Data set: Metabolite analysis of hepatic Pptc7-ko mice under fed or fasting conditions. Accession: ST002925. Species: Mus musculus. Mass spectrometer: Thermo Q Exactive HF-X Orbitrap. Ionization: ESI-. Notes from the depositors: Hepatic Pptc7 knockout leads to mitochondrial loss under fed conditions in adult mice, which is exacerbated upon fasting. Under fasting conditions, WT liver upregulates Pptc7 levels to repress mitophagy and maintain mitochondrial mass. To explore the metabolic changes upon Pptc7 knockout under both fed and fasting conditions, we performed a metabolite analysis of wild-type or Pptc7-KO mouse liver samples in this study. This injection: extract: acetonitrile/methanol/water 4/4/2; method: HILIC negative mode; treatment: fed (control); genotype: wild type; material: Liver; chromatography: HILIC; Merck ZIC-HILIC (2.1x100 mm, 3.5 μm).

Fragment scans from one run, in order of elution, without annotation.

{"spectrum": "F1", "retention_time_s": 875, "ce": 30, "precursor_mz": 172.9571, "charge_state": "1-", "m_z": [154.946, 172.957], "RelativeIntensity": [999, 129]}

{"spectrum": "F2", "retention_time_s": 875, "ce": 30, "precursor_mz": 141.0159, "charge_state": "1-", "m_z": [59.013, 71.516, 71.652, 78.244, 87.291, 105.545, 116.236, 123.420], "RelativeIntensity": [999, 58, 55, 49, 60, 55, 62, 54]}

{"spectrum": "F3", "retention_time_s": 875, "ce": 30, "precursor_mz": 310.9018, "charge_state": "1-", "m_z": [232.924, 274.881, 292.891], "RelativeIntensity": [22, 999, 560]}

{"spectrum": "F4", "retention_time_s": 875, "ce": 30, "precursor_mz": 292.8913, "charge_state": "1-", "m_z": [232.924, 274.881, 292.891], "RelativeIntensity": [171, 999, 257]}

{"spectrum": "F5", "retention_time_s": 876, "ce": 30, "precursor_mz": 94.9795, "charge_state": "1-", "m_z": [76.969, 94.980], "RelativeIntensity": [999, 273]}

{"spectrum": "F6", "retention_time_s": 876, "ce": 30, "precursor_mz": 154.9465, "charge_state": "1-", "m_z": [59.013, 136.936, 154.946], "RelativeIntensity": [999, 40, 383]}

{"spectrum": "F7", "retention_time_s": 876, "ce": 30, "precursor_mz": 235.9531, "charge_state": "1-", "m_z": [61.987, 217.909], "RelativeIntensity": [999, 36]}

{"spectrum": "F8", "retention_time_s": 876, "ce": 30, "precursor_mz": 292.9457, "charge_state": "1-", "m_z": [232.924, 274.881], "RelativeIntensity": [162, 999]}

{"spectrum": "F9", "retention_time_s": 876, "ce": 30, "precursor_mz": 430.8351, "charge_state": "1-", "m_z": [412.825], "RelativeIntensity": [999]}

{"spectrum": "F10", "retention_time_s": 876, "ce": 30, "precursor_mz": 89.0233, "m_z": [71.013, 87.008, 89.023], "RelativeIntensity": [15, 20, 999]}

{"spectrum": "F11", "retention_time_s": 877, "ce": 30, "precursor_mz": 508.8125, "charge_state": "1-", "m_z": [412.824, 472.792, 490.802, 508.812], "RelativeIntensity": [43, 11, 440, 999]}

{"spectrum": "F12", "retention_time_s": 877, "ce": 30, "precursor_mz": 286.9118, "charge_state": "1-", "m_z": [232.924], "RelativeIntensity": [999]}

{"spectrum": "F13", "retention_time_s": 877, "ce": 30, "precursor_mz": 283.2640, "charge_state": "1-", "m_z": [201.025, 283.264], "RelativeIntensity": [5, 999]}

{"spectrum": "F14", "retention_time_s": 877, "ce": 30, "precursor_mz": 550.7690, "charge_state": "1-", "m_z": [98.086, 248.006, 274.881, 291.967, 462.834, 499.080, 508.813, 513.562, 532.759, 550.770], "RelativeIntensity": [17, 18, 70, 20, 18, 18, 21, 19, 556, 999]}

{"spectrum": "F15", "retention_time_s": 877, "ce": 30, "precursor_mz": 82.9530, "m_z": [66.958, 82.953], "RelativeIntensity": [34, 999]}

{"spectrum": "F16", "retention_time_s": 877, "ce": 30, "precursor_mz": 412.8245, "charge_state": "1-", "m_z": [82.953, 370.868, 412.825], "RelativeIntensity": [18, 6, 999]}

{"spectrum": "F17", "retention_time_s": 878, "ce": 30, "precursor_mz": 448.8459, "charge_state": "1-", "m_z": [412.825], "RelativeIntensity": [999]}

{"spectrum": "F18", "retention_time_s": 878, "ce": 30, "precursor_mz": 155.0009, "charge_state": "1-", "m_z": [58.983, 59.013, 136.936], "RelativeIntensity": [23, 999, 45]}

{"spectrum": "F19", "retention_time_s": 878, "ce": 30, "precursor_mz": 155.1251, "m_z": [58.983, 59.013, 136.936], "RelativeIntensity": [21, 999, 35]}

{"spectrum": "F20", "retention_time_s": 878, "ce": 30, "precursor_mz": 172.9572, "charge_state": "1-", "m_z": [154.946, 172.957], "RelativeIntensity": [999, 138]}

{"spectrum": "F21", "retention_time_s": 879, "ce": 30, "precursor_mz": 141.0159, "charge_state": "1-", "m_z": [59.013, 63.363, 74.368, 89.704, 94.902, 97.940, 106.466, 119.281, 136.744, 137.689], "RelativeIntensity": [999, 52, 59, 57, 54, 56, 58, 57, 55, 60]}

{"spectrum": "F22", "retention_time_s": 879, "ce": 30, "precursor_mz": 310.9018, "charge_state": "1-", "m_z": [232.925, 274.881, 292.891], "RelativeIntensity": [21, 999, 566]}

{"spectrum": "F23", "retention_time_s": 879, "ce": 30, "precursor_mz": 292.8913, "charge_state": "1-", "m_z": [232.924, 274.881, 292.891], "RelativeIntensity": [165, 999, 253]}

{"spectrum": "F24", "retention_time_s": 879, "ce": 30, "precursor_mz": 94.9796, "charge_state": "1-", "m_z": [76.969, 94.980], "RelativeIntensity": [999, 255]}

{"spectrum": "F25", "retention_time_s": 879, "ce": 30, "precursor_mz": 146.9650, "m_z": [50.168, 61.987, 66.656, 74.282, 80.522, 81.926, 83.533, 104.248, 118.057, 127.559], "RelativeIntensity": [28, 999, 29, 29, 28, 29, 30, 28, 31, 31]}

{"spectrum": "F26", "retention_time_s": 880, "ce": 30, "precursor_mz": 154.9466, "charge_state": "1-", "m_z": [59.013, 136.936, 154.946], "RelativeIntensity": [999, 38, 342]}

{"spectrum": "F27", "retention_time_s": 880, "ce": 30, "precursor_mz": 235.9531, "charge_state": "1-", "m_z": [61.987, 217.909], "RelativeIntensity": [999, 44]}

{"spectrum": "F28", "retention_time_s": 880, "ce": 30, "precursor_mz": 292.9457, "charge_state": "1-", "m_z": [232.924, 274.881], "RelativeIntensity": [154, 999]}

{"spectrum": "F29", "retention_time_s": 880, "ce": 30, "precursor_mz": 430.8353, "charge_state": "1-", "m_z": [412.825], "RelativeIntensity": [999]}

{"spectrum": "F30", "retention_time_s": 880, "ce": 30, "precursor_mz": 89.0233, "m_z": [52.974, 57.087, 71.013, 87.008, 89.023], "RelativeIntensity": [9, 8, 26, 18, 999]}
